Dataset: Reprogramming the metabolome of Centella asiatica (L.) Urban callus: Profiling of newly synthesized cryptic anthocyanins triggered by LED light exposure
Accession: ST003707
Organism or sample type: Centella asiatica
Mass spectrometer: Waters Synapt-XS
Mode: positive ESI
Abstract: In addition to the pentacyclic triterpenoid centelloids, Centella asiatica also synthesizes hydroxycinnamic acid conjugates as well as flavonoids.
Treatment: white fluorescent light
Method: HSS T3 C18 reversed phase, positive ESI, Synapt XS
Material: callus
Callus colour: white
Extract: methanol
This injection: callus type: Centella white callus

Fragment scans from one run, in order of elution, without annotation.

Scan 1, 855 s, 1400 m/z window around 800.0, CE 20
strong (>30%): 124.0969

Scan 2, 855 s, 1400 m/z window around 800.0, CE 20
strong (>30%): 304.3107 304.3247

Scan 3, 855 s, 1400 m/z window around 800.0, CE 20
strong (>30%): 124.0951

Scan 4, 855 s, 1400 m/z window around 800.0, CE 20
strong (>30%): 304.3256
medium (5-30%): 304.3454

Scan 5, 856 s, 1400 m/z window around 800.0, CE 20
strong (>30%): 124.0970 304.3178 304.3347

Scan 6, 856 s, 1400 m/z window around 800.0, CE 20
strong (>30%): 124.0979 304.3172 304.3329

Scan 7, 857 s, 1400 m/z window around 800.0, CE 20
strong (>30%): 124.0943

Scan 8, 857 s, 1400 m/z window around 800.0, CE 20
strong (>30%): 124.0955

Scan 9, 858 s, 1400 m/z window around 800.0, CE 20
strong (>30%): 124.0988

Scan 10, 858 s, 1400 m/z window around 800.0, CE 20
strong (>30%): 124.0923 124.0992

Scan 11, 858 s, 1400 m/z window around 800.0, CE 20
strong (>30%): 124.0968

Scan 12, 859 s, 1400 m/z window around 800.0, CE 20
strong (>30%): 124.0971

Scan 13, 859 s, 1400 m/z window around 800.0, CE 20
strong (>30%): 124.0942

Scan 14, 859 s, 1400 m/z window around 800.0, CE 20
strong (>30%): 124.0993

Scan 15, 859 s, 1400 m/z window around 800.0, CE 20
strong (>30%): 124.0961

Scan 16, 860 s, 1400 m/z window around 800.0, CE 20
strong (>30%): 124.0925

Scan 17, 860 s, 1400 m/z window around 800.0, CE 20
strong (>30%): 124.0978

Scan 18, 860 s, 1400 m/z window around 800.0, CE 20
strong (>30%): 124.0954

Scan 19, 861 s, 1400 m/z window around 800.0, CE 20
strong (>30%): 124.0949

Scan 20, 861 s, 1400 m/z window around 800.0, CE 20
strong (>30%): 124.0929 124.1018

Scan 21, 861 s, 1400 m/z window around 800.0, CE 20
strong (>30%): 124.0930

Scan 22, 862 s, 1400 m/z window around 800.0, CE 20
strong (>30%): 124.0923 124.0968

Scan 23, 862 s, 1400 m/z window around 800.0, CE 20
strong (>30%): 124.0950

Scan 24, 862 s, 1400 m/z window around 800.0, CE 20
strong (>30%): 124.0952

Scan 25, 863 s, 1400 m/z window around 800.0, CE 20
strong (>30%): 124.0944

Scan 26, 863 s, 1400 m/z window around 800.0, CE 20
strong (>30%): 124.0990

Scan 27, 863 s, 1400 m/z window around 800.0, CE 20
strong (>30%): 124.0924 124.0968

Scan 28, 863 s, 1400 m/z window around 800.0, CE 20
strong (>30%): 124.0946

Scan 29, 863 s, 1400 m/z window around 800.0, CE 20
strong (>30%): 124.0977

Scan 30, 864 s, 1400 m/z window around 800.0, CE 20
strong (>30%): 124.0963

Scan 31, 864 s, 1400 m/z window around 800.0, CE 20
strong (>30%): 124.0941 124.1012

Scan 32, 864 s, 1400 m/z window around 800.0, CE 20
strong (>30%): 124.0936

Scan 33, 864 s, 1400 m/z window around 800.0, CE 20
strong (>30%): 124.0947

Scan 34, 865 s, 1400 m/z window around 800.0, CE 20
strong (>30%): 124.0946

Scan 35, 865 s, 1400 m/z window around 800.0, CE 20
strong (>30%): 124.0944

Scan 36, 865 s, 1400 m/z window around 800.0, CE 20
strong (>30%): 124.0978

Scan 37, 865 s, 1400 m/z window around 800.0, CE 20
strong (>30%): 124.0971

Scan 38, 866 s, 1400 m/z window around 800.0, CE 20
strong (>30%): 124.0966

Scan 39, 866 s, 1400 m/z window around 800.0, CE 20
strong (>30%): 124.0942

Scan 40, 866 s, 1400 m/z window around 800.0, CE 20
strong (>30%): 124.0917 124.0974
